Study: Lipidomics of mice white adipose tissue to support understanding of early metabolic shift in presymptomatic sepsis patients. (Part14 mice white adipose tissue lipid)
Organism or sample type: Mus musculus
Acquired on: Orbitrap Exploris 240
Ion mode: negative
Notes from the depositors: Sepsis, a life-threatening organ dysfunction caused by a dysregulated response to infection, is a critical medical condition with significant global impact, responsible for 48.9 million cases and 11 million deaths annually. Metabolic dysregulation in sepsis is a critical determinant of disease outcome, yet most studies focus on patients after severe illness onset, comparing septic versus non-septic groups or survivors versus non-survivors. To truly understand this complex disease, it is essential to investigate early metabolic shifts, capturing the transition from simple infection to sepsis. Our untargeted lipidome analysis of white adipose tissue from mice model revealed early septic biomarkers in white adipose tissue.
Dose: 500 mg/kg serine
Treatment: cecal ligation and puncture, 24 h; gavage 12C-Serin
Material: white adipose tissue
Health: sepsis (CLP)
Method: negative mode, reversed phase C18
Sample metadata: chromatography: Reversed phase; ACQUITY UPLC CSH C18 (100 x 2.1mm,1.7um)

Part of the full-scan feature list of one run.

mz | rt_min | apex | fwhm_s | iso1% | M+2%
273.827 | 0.54 | 1.4e5 | 3 | - | -
223.839 | 0.54 | 1.2e5 | 12 | - | -
492.109 | 0.54 | 1.0e5 | 9 | - | -
275.824 | 0.54 | 1.0e5 | 3 | - | -
299.866 | 0.54 | 1.0e5 | 6 | - | -
200.805 | 0.54 | 9.9e4 | 3 | - | -
305.936 | 0.54 | 9.6e4 | 16 | - | -
221.842 | 0.55 | 7.4e5 | 7 | - | -
209.834 | 0.55 | 5.8e5 | 3 | - | -
255.822 | 0.55 | 5.3e5 | 4 | - | -
257.819 | 0.55 | 4.4e5 | 4 | - | -
216.822 | 0.55 | 3.8e5 | 2 | - | -
224.808 | 0.55 | 3.6e5 | 2 | - | -
221.889 | 0.55 | 2.0e5 | 4 | - | -
219.892 | 0.55 | 1.8e5 | 5 | - | -
339.915 | 0.55 | 1.6e5 | 3 | - | -
259.816 | 0.55 | 1.6e5 | 4 | - | -
341.913 | 0.55 | 1.5e5 | 3 | - | -
494.106 | 0.55 | 8.9e4 | 9 | - | -
230.843 | 0.56 | 6.3e5 | 3 | - | -
206.855 | 0.56 | 6.0e5 | 2 | - | -
244.895 | 0.56 | 5.4e5 | 3 | - | -
265.904 | 0.56 | 4.4e5 | 2 | - | -
278.829 | 0.56 | 3.6e5 | 3 | - | -
208.851 | 0.56 | 2.6e5 | 2 | - | -
280.825 | 0.56 | 2.4e5 | 3 | - | -
242.852 | 0.56 | 1.8e5 | 3 | - | -
232.840 | 0.56 | 1.4e5 | 3 | - | -
239.828 | 0.56 | 1.2e5 | 2 | - | -
246.892 | 0.56 | 1.1e5 | 3 | - | -
252.927 | 0.57 | 1.4e5 | 5 | - | -
378.918 | 0.58 | 1.2e5 | 7 | - | -
219.863 | 0.58 | 9.3e4 | 9 | - | -
203.850 | 0.60 | 1.0e5 | 3 | - | -
255.770 | 0.61 | 2.3e5 | 10 | - | -
261.892 | 0.61 | 1.7e5 | 13 | - | -
253.773 | 0.61 | 1.7e5 | 7 | - | -
257.768 | 0.61 | 1.5e5 | 8 | - | -
221.025 | 0.62 | 4.8e5 | 8 | 8 | -
204.974 | 0.62 | 2.5e5 | 5 | - | -
229.874 | 0.62 | 2.3e5 | 8 | - | -
252.997 | 0.62 | 1.7e5 | 5 | - | -
346.018 | 0.62 | 1.6e5 | 5 | - | -
231.871 | 0.62 | 1.1e5 | 5 | - | -
254.956 | 0.62 | 9.1e4 | 8 | - | -
504.134 | 0.62 | 8.9e4 | 8 | - | -
291.885 | 0.63 | 5.1e5 | 5 | - | -
301.914 | 0.63 | 4.2e5 | 3 | 15 | 42
282.989 | 0.63 | 4.0e5 | 4 | 9 | -
293.882 | 0.63 | 3.7e5 | 5 | - | -
493.242 | 0.63 | 3.4e5 | 6 | 28 | -
337.890 | 0.63 | 2.0e5 | 4 | - | -
300.999 | 0.63 | 1.8e5 | 4 | - | -
347.919 | 0.63 | 1.7e5 | 2 | - | -
311.943 | 0.63 | 1.5e5 | 3 | - | -
228.960 | 0.63 | 1.3e5 | 8 | - | -
512.166 | 0.63 | 1.1e5 | 3 | - | -
225.008 | 0.64 | 5.6e5 | 4 | - | -
225.897 | 0.64 | 3.7e5 | 4 | - | -
239.949 | 0.64 | 3.0e5 | 4 | - | -
227.894 | 0.64 | 1.6e5 | 4 | - | -
461.977 | 0.64 | 1.6e5 | 3 | - | -
265.973 | 0.64 | 1.6e5 | 5 | - | -
373.935 | 0.64 | 1.6e5 | 4 | - | -
333.921 | 0.64 | 1.3e5 | 4 | - | -
296.987 | 0.64 | 1.2e5 | 4 | - | -
431.985 | 0.64 | 1.1e5 | 4 | - | -
325.940 | 0.64 | 1.1e5 | 3 | - | -
521.982 | 0.64 | 1.0e5 | 3 | - | -
359.945 | 0.64 | 1.0e5 | 5 | - | -
507.984 | 0.64 | 1.0e5 | 3 | - | -
489.828 | 0.64 | 9.9e4 | 8 | - | -
241.946 | 0.64 | 9.5e4 | 5 | - | -
355.009 | 0.64 | 9.4e4 | 5 | - | -
231.932 | 0.64 | 9.0e4 | 6 | - | -
224.027 | 0.65 | 6.0e5 | 5 | 8 | -
225.025 | 0.65 | 4.5e5 | 4 | - | -
459.998 | 0.65 | 3.7e5 | 4 | 35 | 19
283.006 | 0.65 | 3.5e5 | 5 | - | -
241.039 | 0.65 | 2.7e5 | 4 | - | -
342.992 | 0.65 | 2.5e5 | 5 | - | -
254.937 | 0.65 | 2.0e5 | 5 | - | -
388.910 | 0.65 | 1.8e5 | 5 | - | -
327.932 | 0.65 | 1.7e5 | 5 | - | -
327.862 | 0.65 | 1.6e5 | 5 | - | -
369.897 | 0.65 | 1.5e5 | 5 | - | -
357.966 | 0.65 | 1.5e5 | 4 | - | -
349.916 | 0.65 | 1.5e5 | 5 | 26 | -
352.933 | 0.65 | 1.2e5 | 3 | - | -
253.015 | 0.65 | 1.1e5 | 5 | - | -
297.939 | 0.65 | 1.1e5 | 5 | - | -
315.911 | 0.65 | 1.0e5 | 4 | - | -
307.968 | 0.65 | 9.6e4 | 4 | - | -
201.071 | 0.65 | 9.3e4 | 5 | - | -
497.954 | 0.65 | 9.2e4 | 4 | - | -
289.906 | 0.66 | 5.9e5 | 6 | 18 | 79
384.000 | 0.66 | 4.5e5 | 5 | - | -
282.010 | 0.66 | 4.5e5 | 5 | - | -
255.945 | 0.66 | 1.7e5 | 5 | - | -
329.233 | 0.66 | 1.3e5 | 6 | - | -
361.917 | 0.66 | 1.2e5 | 5 | - | -
325.017 | 0.66 | 1.1e5 | 5 | - | -
293.900 | 0.66 | 1.0e5 | 5 | - | -
327.975 | 0.66 | 9.6e4 | 5 | - | -
301.931 | 0.67 | 6.0e5 | 6 | - | -
319.080 | 0.67 | 1.2e5 | 5 | - | -
610.015 | 0.68 | 1.3e5 | 3 | 46 | -
327.015 | 0.68 | 1.0e5 | 5 | - | -
234.761 | 0.71 | 2.3e5 | 43 | - | -
407.940 | 0.71 | 1.8e5 | 3 | - | -
439.922 | 0.72 | 5.6e5 | 3 | 29 | 71
300.963 | 0.72 | 3.9e5 | 5 | - | -
401.950 | 0.72 | 2.2e5 | 3 | - | -
426.952 | 0.72 | 1.5e5 | 3 | - | -
443.917 | 0.72 | 9.9e4 | 3 | - | -
298.047 | 0.74 | 5.1e5 | 5 | - | -
302.961 | 0.74 | 4.2e5 | 3 | - | -
684.034 | 0.74 | 2.5e5 | 4 | - | -
638.835 | 0.74 | 1.7e5 | 2 | - | -
420.250 | 0.75 | 6.5e5 | 4 | - | -
374.245 | 0.75 | 5.9e5 | 4 | - | -
434.872 | 0.75 | 3.8e5 | 17 | - | -
299.044 | 0.75 | 3.2e5 | 4 | - | -
570.846 | 0.75 | 2.4e5 | 23 | - | -
248.900 | 0.75 | 1.8e5 | 14 | - | -
450.952 | 0.75 | 1.5e5 | 6 | - | -
579.083 | 0.75 | 1.4e5 | 3 | - | -
351.034 | 0.75 | 1.2e5 | 4 | - | -
399.035 | 0.76 | 6.8e5 | 6 | - | -
240.059 | 0.76 | 6.0e5 | 5 | - | -
576.044 | 0.76 | 5.8e5 | 6 | - | -
405.011 | 0.76 | 5.5e5 | 5 | - | -
241.056 | 0.76 | 5.4e5 | 4 | - | -
451.969 | 0.76 | 4.9e5 | 5 | 29 | -
339.056 | 0.76 | 4.7e5 | 4 | - | -
338.984 | 0.76 | 4.3e5 | 4 | - | -
203.074 | 0.76 | 3.9e5 | 5 | - | -
417.961 | 0.76 | 3.9e5 | 8 | - | -
577.045 | 0.76 | 3.8e5 | 6 | - | -
574.039 | 0.76 | 3.5e5 | 3 | 60 | -
487.112 | 0.76 | 3.4e5 | 3 | - | -
538.061 | 0.76 | 3.0e5 | 3 | - | -
330.953 | 0.76 | 2.9e5 | 5 | - | -
502.859 | 0.76 | 2.5e5 | 35 | - | -
476.011 | 0.76 | 2.4e5 | 6 | - | -
427.989 | 0.76 | 2.3e5 | 7 | - | -
315.058 | 0.76 | 2.3e5 | 3 | - | -
513.940 | 0.76 | 2.0e5 | 6 | - | -
384.950 | 0.76 | 2.0e5 | 6 | - | -
329.964 | 0.76 | 1.8e5 | 7 | - | -
431.967 | 0.76 | 1.7e5 | 5 | - | -
518.058 | 0.76 | 1.6e5 | 4 | - | -
456.991 | 0.76 | 1.5e5 | 5 | - | -
211.134 | 0.76 | 1.1e5 | 5 | - | -
226.007 | 0.77 | 3.3e5 | 4 | - | -
398.036 | 0.77 | 2.7e5 | 5 | - | -
459.980 | 0.77 | 2.6e5 | 5 | - | -
451.949 | 0.77 | 2.4e5 | 5 | - | -
369.080 | 0.77 | 2.0e5 | 5 | - | -
310.871 | 0.77 | 2.0e5 | 5 | - | -
227.492 | 0.77 | 1.8e5 | 7 | - | -
356.047 | 0.77 | 1.6e5 | 3 | - | -
339.992 | 0.77 | 1.5e5 | 4 | - | -
449.951 | 0.78 | 4.6e5 | 6 | - | -
329.029 | 0.78 | 4.2e5 | 5 | - | -
371.040 | 0.78 | 3.9e5 | 5 | - | -
400.972 | 0.78 | 2.6e5 | 6 | - | -
465.982 | 0.78 | 1.9e5 | 6 | - | -
660.222 | 0.78 | 1.7e5 | 5 | - | -
443.938 | 0.78 | 1.6e5 | 5 | - | -
390.943 | 0.78 | 1.5e5 | 6 | - | -
227.496 | 0.78 | 1.4e5 | 4 | - | -
586.819 | 0.78 | 1.3e5 | 10 | - | -
418.894 | 0.78 | 9.9e4 | 12 | - | -
386.931 | 0.79 | 4.0e5 | 6 | - | -
423.016 | 0.79 | 3.9e5 | 5 | - | -
386.980 | 0.79 | 3.4e5 | 5 | - | -
441.940 | 0.79 | 3.1e5 | 6 | - | -
265.148 | 0.79 | 2.6e5 | 3 | - | -
388.927 | 0.79 | 2.1e5 | 6 | - | -
201.071 | 0.79 | 1.9e5 | 7 | - | -
388.005 | 0.79 | 1.6e5 | 5 | - | -
700.804 | 0.79 | 1.1e5 | 9 | - | -
361.929 | 0.80 | 3.5e5 | 6 | - | -
297.153 | 0.80 | 3.1e5 | 6 | - | -
230.766 | 0.80 | 2.0e5 | 41 | - | -
489.829 | 0.80 | 1.1e5 | 54 | - | -
551.088 | 0.81 | 3.7e5 | 3 | - | -
255.770 | 0.81 | 2.0e5 | 14 | - | -
638.833 | 0.81 | 1.3e5 | 11 | - | -
371.065 | 0.82 | 3.6e5 | 4 | 26 | -
232.764 | 0.82 | 3.0e5 | 52 | - | -
422.908 | 0.82 | 1.2e5 | 3 | - | -
413.924 | 0.83 | 5.7e5 | 3 | 16 | -
415.086 | 0.83 | 5.6e5 | 3 | 22 | -
401.992 | 0.83 | 5.2e5 | 3 | - | -
391.964 | 0.83 | 4.9e5 | 3 | 29 | 29
285.065 | 0.83 | 4.9e5 | 3 | - | -
403.895 | 0.83 | 4.8e5 | 3 | - | -
622.052 | 0.83 | 4.2e5 | 3 | - | -
